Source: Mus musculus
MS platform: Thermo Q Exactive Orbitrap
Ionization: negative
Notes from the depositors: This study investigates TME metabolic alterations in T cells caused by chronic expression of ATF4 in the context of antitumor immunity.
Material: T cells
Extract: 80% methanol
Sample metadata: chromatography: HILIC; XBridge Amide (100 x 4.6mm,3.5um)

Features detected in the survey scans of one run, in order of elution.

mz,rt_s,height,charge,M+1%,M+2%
129.0193,420,2.1e5,-,-,-
241.1192,420,1.9e5,-,-,-
208.9345,420,1.4e5,-,-,-
206.0821,420,1.4e5,-,-,-
200.0928,420,1.1e5,-,-,-
130.9572,420,1.0e5,-,-,-
176.0387,420,9.3e4,-,-,-
132.8863,420,9.2e4,-,-,-
775.9087,420,7.6e4,2,88,-
132.0383,420,7.2e4,-,-,-
132.0300,420,7.2e4,-,-,-
188.0928,420,6.2e4,-,-,-
173.0931,420,5.7e4,-,-,-
112.0151,420,5.4e4,-,-,-
162.0308,420,5.3e4,-,-,-
168.9141,420,4.6e4,-,-,-
128.0535,420,4.2e4,-,-,-
96.9220,420,4.0e4,-,-,-
138.0309,420,2.9e4,-,-,-
189.0880,420,2.4e4,-,-,-
132.0123,421,3.4e5,-,-,-
225.0879,421,2.9e5,-,-,-
139.9845,421,2.2e5,-,-,-
127.9961,421,1.6e5,-,-,-
201.1243,421,1.2e5,-,-,-
186.0771,421,1.1e5,-,-,-
211.0723,421,1.1e5,-,-,-
220.9709,421,9.4e4,-,-,-
174.0771,421,4.6e4,-,-,-
184.0615,421,3.3e4,-,-,-
217.1192,421,3.2e4,-,-,-
127.7322,421,3.0e4,-,-,-
147.0662,423,2.9e5,-,-,-
187.1087,423,1.6e5,-,-,-
253.0927,423,1.2e5,-,-,-
184.8315,423,7.0e4,-,-,-
89.0316,425,4.9e5,-,-,-
128.0414,425,2.9e5,-,-,-
151.0261,425,1.8e5,-,-,-
229.0483,425,1.4e5,-,-,-
92.9748,425,7.1e4,-,-,-
229.1191,425,6.5e4,-,-,-
72.9932,425,5.4e4,-,-,-
151.0235,425,5.2e4,-,-,-
164.8369,425,4.3e4,-,-,-
71.0138,426,2.3e5,-,-,-
218.0667,426,2.1e5,-,-,-
162.8390,426,1.6e5,-,-,-
159.0774,426,1.1e5,-,-,-
88.3355,426,1.0e5,-,-,-
140.0353,426,9.6e4,-,-,-
157.0274,426,9.2e4,-,-,-
149.0454,426,8.3e4,-,-,-
117.0387,426,8.3e4,-,-,-
166.0591,426,8.0e4,-,-,-
149.0246,426,6.6e4,-,-,-
166.8605,426,5.5e4,-,-,-
288.9858,426,4.4e4,-,-,-
123.0199,426,4.3e4,-,-,-
152.0353,426,4.2e4,-,-,-
175.0012,426,3.7e4,-,-,-
334.6939,426,3.5e4,-,-,-
136.8916,428,3.8e5,-,-,-
307.1120,428,3.5e5,1,22,-
164.9540,428,3.5e5,-,-,-
115.0206,428,2.5e5,-,-,-
190.0720,428,1.7e5,-,-,-
387.0785,428,9.5e4,-,-,-
182.8345,428,9.4e4,-,-,-
333.0918,428,9.1e4,-,-,-
248.9730,428,7.8e4,-,-,-
222.0438,428,6.9e4,-,-,-
231.0357,428,6.6e4,-,-,-
188.9995,428,6.4e4,-,-,-
238.0930,428,6.1e4,-,-,-
87.0453,428,5.7e4,-,-,-
114.0241,428,4.8e4,-,-,-
195.8107,430,5.0e5,-,-,-
89.0328,430,4.2e5,-,-,-
199.8049,430,3.4e5,-,-,-
227.1400,430,2.4e5,-,-,-
148.9800,430,2.3e5,-,-,-
201.0880,430,1.9e5,-,-,-
135.0270,430,1.8e5,-,-,-
351.1021,430,1.4e5,-,-,-
135.8947,430,1.4e5,-,-,-
130.0819,430,1.3e5,-,-,-
160.8419,430,1.2e5,-,-,-
219.0872,430,7.9e4,-,-,-
247.0132,430,7.0e4,-,-,-
132.9001,430,6.5e4,-,-,-
222.9685,430,5.6e4,-,-,-
258.7639,430,5.3e4,-,-,-
154.0510,430,5.2e4,-,-,-
137.8918,430,5.1e4,-,-,-
213.0042,430,3.7e4,-,-,-
152.0023,430,3.4e4,-,-,-
89.0185,432,3.2e5,-,-,-
208.0743,432,5.0e4,-,-,-
135.0298,432,4.4e4,-,-,-
316.7232,432,3.4e4,-,-,-
122.0328,433,2.4e5,-,-,-
128.0747,433,9.6e4,-,-,-
169.0618,433,6.9e4,-,-,-
166.0276,433,6.6e4,-,-,-
103.0149,433,5.8e4,-,-,-
172.0615,433,5.7e4,-,-,-
170.8331,433,3.6e4,-,-,-
129.0192,435,1.8e5,-,-,-
316.1211,435,1.0e5,-,-,-
142.9751,435,9.4e4,-,-,-
292.0357,435,5.6e4,-,-,-
217.1192,435,4.3e4,-,-,-
168.0665,435,4.0e4,-,-,-
113.0608,435,3.1e4,-,-,-
183.0410,435,2.4e4,-,-,-
437.2143,437,3.1e5,-,-,-
80.9750,437,1.7e5,-,-,-
216.0875,437,8.8e4,-,-,-
127.0012,437,8.3e4,-,-,-
82.9721,437,8.1e4,-,-,-
146.0822,437,6.2e4,-,-,-
128.0461,437,4.9e4,-,-,-
322.0772,437,4.1e4,-,-,-
116.0672,438,5.5e4,-,-,-
127.0168,438,4.7e4,-,-,-
138.0300,438,3.1e4,-,-,-
129.0193,440,1.6e5,-,-,-
215.1286,440,8.3e4,-,-,-
189.0880,440,3.3e4,-,-,-
78.9861,440,3.1e4,-,-,-
297.2434,440,2.8e4,-,-,-
303.0829,440,2.3e4,-,-,-
92.0345,442,5.0e5,-,-,-
208.0284,442,4.3e5,-,-,-
89.1127,442,4.2e5,-,-,-
130.0821,442,1.7e5,-,-,-
203.0230,442,3.9e4,-,-,-
136.0073,442,2.9e4,-,-,-
215.0327,443,7.5e4,-,-,-
194.9555,443,3.5e4,-,-,-
263.0799,443,2.6e4,-,-,-
134.9433,445,2.1e5,-,-,-
118.9694,445,1.4e5,-,-,-
192.9584,445,8.3e4,-,-,-
176.9810,445,6.2e4,-,-,-
150.0560,445,4.7e4,-,-,-
187.1340,445,3.7e4,-,-,-
228.1069,445,2.9e4,-,-,-
74.0248,447,5.0e5,-,-,-
217.0029,447,3.8e5,1,7,-
201.0254,447,2.5e5,1,14,-
130.2430,447,1.4e5,-,-,-
203.0824,447,8.8e4,-,-,-
139.0148,447,5.1e4,-,-,-
254.9676,447,4.6e4,-,-,-
99.0085,447,4.4e4,-,-,-
181.0506,447,4.1e4,-,-,-
224.0676,447,3.1e4,-,-,-
129.2097,447,3.1e4,-,-,-
240.1353,447,2.6e4,-,-,-
126.9361,447,2.2e4,-,-,-
198.1134,447,2.2e4,-,-,-
152.0434,447,2.2e4,-,-,-
269.0543,449,8.4e4,-,-,-
215.1036,449,4.6e4,-,-,-
129.0605,449,4.2e4,-,-,-
293.1757,449,3.8e4,-,-,-
260.1122,449,2.6e4,-,-,-
212.0233,450,4.3e5,-,-,-
153.0305,450,5.8e4,-,-,-
271.0513,450,3.5e4,-,-,-
175.0611,450,3.1e4,-,-,-
69.0094,450,3.0e4,-,-,-
130.1037,452,4.8e4,-,-,-
152.9958,452,4.4e4,-,-,-
147.0121,452,3.3e4,-,-,-
176.0564,454,2.3e5,-,-,-
99.0085,454,5.5e4,-,-,-
204.0197,454,4.3e4,-,-,-
169.9916,454,3.2e4,-,-,-
89.0086,454,2.9e4,-,-,-
137.9964,454,2.3e4,-,-,-
119.0543,454,2.2e4,-,-,-
186.1135,456,7.8e4,-,-,-
196.0727,456,5.0e4,-,-,-
126.0041,456,3.7e4,-,-,-
94.9719,456,3.0e4,-,-,-
88.9372,457,2.3e5,-,-,-
129.9328,457,1.0e5,-,-,-
91.0312,457,5.6e4,-,-,-
130.1037,457,4.5e4,-,-,-
119.0389,457,3.6e4,-,-,-
178.9781,457,3.5e4,-,-,-
129.2098,457,2.6e4,-,-,-
119.1714,457,2.3e4,-,-,-
112.0517,457,2.2e4,-,-,-
94.9807,459,3.4e4,-,-,-
116.0433,459,3.0e4,-,-,-
173.1182,459,2.8e4,-,-,-
